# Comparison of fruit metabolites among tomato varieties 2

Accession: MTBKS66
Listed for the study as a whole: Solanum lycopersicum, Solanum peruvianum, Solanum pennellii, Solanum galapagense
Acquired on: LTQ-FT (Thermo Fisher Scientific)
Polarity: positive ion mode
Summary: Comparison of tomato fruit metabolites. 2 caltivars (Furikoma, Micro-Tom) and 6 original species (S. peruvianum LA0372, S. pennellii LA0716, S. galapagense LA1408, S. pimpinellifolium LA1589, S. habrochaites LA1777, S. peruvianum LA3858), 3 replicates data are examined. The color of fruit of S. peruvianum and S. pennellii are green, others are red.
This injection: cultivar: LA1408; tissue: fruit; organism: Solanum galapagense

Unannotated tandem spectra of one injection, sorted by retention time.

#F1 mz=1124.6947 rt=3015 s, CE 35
994.592 (6), 995.620 (7), 1065.635 (74), 1066.609 (100), 1096.594 (4), 1105.631 (17), 1106.612 (26)

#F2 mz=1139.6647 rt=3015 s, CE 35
1010.515 (5), 1081.545 (100), 1121.573 (39)

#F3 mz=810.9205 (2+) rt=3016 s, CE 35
666.071 (13), 679.775 (27), 680.438 (22), 722.360 (8), 722.993 (6), 727.640 (4), 736.643 (100), 788.006 (17), 793.638 (6), 1065.465 (7), 1164.545 (14), 1165.531 (9), 1221.557 (6), 1222.657 (4)

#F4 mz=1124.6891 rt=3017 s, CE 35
995.638 (8), 1065.831 (29), 1066.621 (100), 1067.579 (5), 1105.876 (6), 1106.631 (25)

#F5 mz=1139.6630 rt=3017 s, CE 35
1081.525 (100), 1121.606 (40)

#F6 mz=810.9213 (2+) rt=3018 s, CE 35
666.004 (14), 679.794 (29), 680.398 (25), 722.282 (7), 723.092 (7), 727.636 (5), 736.519 (100), 737.492 (10), 788.072 (23), 793.078 (6), 794.025 (4), 1065.413 (7), 1066.517 (5), 1164.472 (15), 1165.525 (9), 1221.525 (9), 1222.602 (6)

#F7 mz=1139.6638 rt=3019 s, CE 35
1010.493 (4), 1081.534 (100), 1121.599 (38)

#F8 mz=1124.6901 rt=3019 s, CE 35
995.631 (6), 1065.574 (30), 1066.591 (100), 1105.665 (6), 1106.616 (23)

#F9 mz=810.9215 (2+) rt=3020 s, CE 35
666.137 (11), 679.807 (27), 680.444 (24), 722.573 (12), 727.614 (5), 736.571 (100), 737.453 (7), 787.850 (7), 788.543 (9), 793.192 (8), 793.857 (4), 1065.452 (7), 1066.470 (5), 1164.502 (15), 1165.522 (10), 1221.451 (6)

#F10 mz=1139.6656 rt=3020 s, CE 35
1053.528 (4), 1081.540 (100), 1082.547 (5), 1121.567 (39)

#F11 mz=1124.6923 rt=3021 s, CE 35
995.584 (7), 1065.636 (35), 1066.615 (100), 1105.771 (11), 1106.611 (21)

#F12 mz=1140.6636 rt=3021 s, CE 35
1011.512 (4), 1081.569 (40), 1082.588 (100), 1121.577 (14), 1122.585 (39)

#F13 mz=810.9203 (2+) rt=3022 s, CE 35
665.795 (7), 666.463 (7), 680.044 (53), 681.002 (5), 722.629 (13), 736.556 (100), 737.463 (7), 787.839 (12), 788.539 (7), 793.109 (8), 994.429 (4), 1065.460 (7), 1164.537 (18), 1165.532 (9), 1221.560 (7), 1222.567 (4)

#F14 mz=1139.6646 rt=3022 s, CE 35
1010.508 (5), 1081.572 (100), 1121.601 (41)

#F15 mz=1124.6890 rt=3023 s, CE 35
995.598 (7), 1038.611 (5), 1065.860 (19), 1066.649 (100), 1106.615 (26)

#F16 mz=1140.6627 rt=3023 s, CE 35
1011.518 (4), 1081.630 (83), 1082.590 (100), 1121.633 (31), 1122.575 (43)

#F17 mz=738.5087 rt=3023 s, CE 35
597.390 (100)

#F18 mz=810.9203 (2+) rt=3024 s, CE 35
665.733 (5), 666.470 (7), 680.049 (48), 680.957 (6), 722.464 (11), 727.739 (5), 736.521 (100), 737.428 (16), 788.047 (16), 789.027 (6), 793.434 (11), 1065.372 (6), 1164.514 (18), 1165.566 (10), 1221.472 (6)

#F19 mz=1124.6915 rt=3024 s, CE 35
995.551 (6), 1066.524 (100), 1067.614 (4), 1106.596 (23)

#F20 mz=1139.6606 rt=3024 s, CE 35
1081.580 (100), 1121.588 (38)

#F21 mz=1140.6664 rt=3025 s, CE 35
1081.534 (92), 1082.585 (100), 1121.551 (33), 1122.541 (40)

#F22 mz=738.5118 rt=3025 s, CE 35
597.414 (100)

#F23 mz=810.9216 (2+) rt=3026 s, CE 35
665.768 (9), 666.527 (5), 679.868 (32), 680.504 (23), 722.663 (12), 727.924 (4), 736.642 (100), 787.773 (8), 788.547 (9), 793.097 (7), 793.972 (4), 994.555 (5), 1065.451 (7), 1164.502 (19), 1165.555 (9), 1221.451 (6)

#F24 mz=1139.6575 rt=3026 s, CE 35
1081.535 (100), 1121.563 (40)

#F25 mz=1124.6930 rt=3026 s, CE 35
995.601 (7), 1038.568 (4), 1065.634 (52), 1066.621 (100), 1105.720 (12), 1106.618 (22)

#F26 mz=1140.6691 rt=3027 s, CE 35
1081.595 (77), 1082.585 (100), 1121.631 (27), 1122.600 (40)

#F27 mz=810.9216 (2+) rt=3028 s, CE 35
665.777 (9), 666.525 (7), 679.836 (29), 680.458 (31), 722.540 (10), 727.633 (5), 736.548 (100), 737.393 (9), 787.813 (11), 788.570 (11), 793.110 (7), 793.962 (6), 994.424 (4), 1065.444 (9), 1164.533 (19), 1165.526 (7), 1221.528 (8), 1222.515 (5)

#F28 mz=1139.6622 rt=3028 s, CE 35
1081.525 (100), 1082.571 (4), 1121.603 (42)

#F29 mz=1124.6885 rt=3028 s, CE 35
995.566 (7), 1065.550 (41), 1066.592 (100), 1096.588 (4), 1105.762 (12), 1106.639 (23)

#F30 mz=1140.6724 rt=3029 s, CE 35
1081.612 (100), 1082.583 (86), 1121.637 (38), 1122.566 (36)

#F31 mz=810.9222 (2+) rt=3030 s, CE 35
666.047 (12), 680.060 (45), 680.872 (6), 722.544 (10), 727.704 (4), 736.625 (100), 788.122 (18), 793.212 (6), 1065.462 (6), 1164.494 (13), 1165.485 (7), 1221.575 (7)

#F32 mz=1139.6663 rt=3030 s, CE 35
1081.538 (100), 1121.578 (36)

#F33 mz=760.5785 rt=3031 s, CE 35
265.184 (5), 265.987 (16), 285.776 (15), 300.218 (9), 329.146 (11), 401.706 (12), 439.476 (6), 473.184 (16), 479.334 (24), 495.280 (16), 496.980 (20), 497.865 (7), 503.712 (38), 521.217 (19), 547.008 (13), 574.914 (4), 576.596 (14), 590.434 (7), 617.389 (21), 619.411 (100), 649.652 (16), 654.130 (4), 674.943 (16), 717.397 (76), 724.418 (27), 740.454 (21), 743.163 (9)

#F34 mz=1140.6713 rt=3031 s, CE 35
1081.562 (77), 1082.564 (100), 1121.603 (27), 1122.610 (40)

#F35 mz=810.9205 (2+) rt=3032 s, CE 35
308.151 (5), 666.057 (21), 680.035 (69), 680.990 (8), 722.624 (14), 723.494 (5), 727.788 (6), 736.351 (100), 737.016 (53), 788.124 (22), 788.896 (5), 792.811 (4), 793.582 (9), 994.397 (5), 1065.390 (11), 1066.438 (5), 1164.490 (25), 1165.506 (14), 1221.434 (12), 1222.471 (6)

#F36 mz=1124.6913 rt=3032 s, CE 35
995.603 (8), 1065.587 (34), 1066.578 (100), 1105.740 (9), 1106.661 (21)

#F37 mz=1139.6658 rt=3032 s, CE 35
1081.516 (100), 1121.579 (39)

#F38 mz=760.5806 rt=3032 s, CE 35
326.305 (12), 327.275 (14), 331.182 (16), 362.825 (19), 405.361 (12), 406.866 (11), 408.218 (17), 420.725 (15), 438.318 (16), 480.690 (20), 496.060 (62), 503.433 (20), 504.565 (41), 522.320 (26), 547.250 (36), 560.949 (59), 577.433 (42), 619.474 (100), 625.356 (44), 632.304 (22), 639.235 (11), 640.172 (19), 701.438 (23), 707.589 (27), 717.394 (56), 735.165 (14), 742.632 (41), 743.330 (36)

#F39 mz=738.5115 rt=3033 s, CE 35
597.403 (100)

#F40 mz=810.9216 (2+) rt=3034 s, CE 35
666.030 (10), 680.048 (48), 680.932 (6), 722.616 (11), 736.550 (100), 737.422 (10), 787.758 (10), 788.508 (8), 793.311 (6), 1065.392 (8), 1164.471 (13), 1165.511 (11), 1221.444 (7)

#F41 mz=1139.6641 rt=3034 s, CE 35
1081.531 (100), 1082.463 (5), 1121.554 (42)

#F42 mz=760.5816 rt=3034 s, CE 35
220.977 (12), 267.073 (8), 479.343 (36), 480.366 (43), 481.193 (12), 497.427 (53), 503.251 (18), 504.379 (38), 547.097 (23), 575.272 (13), 577.286 (20), 588.702 (11), 618.872 (49), 619.665 (100), 622.641 (49), 661.581 (11), 662.411 (50), 675.351 (27), 681.481 (13), 716.167 (58), 717.020 (28), 717.623 (42), 719.567 (7), 736.195 (11), 739.030 (19), 740.754 (16), 742.587 (15), 743.378 (31)

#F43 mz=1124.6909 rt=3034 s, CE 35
994.602 (5), 995.617 (7), 1065.648 (57), 1066.622 (100), 1096.572 (4), 1105.644 (12), 1106.629 (23)

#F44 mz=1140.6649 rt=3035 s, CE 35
1011.553 (5), 1081.751 (43), 1082.610 (100), 1121.585 (11), 1122.653 (43)

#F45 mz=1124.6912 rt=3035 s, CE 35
995.638 (9), 1038.536 (6), 1066.053 (31), 1066.654 (100), 1067.689 (6), 1096.479 (5), 1106.603 (30)

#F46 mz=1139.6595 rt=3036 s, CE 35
1010.564 (5), 1081.567 (100), 1121.585 (40)

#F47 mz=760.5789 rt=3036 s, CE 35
261.320 (13), 282.127 (12), 437.309 (19), 453.261 (12), 463.702 (10), 479.420 (11), 480.421 (20), 496.098 (13), 497.488 (16), 500.252 (8), 503.148 (14), 522.624 (6), 532.561 (8), 544.244 (7), 553.188 (8), 575.471 (16), 577.623 (14), 587.299 (7), 617.622 (37), 618.518 (32), 619.501 (100), 672.856 (18), 706.392 (13), 716.555 (19), 717.235 (14), 736.049 (11), 742.557 (35), 743.512 (23)

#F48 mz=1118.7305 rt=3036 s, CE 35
481.288 (5), 496.530 (100), 510.321 (12), 573.778 (4), 596.212 (6), 736.391 (5), 774.648 (11), 778.480 (4), 913.494 (13), 954.145 (15), 1024.684 (11), 1031.059 (20), 1080.597 (17), 1088.659 (20), 1091.687 (40), 1100.504 (5)

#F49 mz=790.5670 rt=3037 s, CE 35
309.313 (5), 477.581 (6), 478.523 (14), 490.369 (12), 502.539 (18), 503.543 (9), 504.420 (7), 548.524 (5), 553.591 (12), 557.330 (4), 576.445 (7), 591.160 (11), 605.415 (12), 649.430 (9), 650.478 (14), 661.756 (8), 662.676 (38), 690.484 (30), 754.388 (13), 756.456 (19), 772.386 (100), 773.230 (21)

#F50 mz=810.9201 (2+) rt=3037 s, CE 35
666.051 (16), 680.045 (50), 680.967 (8), 722.652 (13), 727.687 (6), 736.558 (100), 737.394 (10), 788.125 (20), 793.354 (10), 1065.431 (8), 1164.501 (14), 1165.505 (9), 1221.467 (9), 1222.465 (5)

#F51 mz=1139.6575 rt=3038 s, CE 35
1010.637 (5), 1081.577 (100), 1121.567 (39)
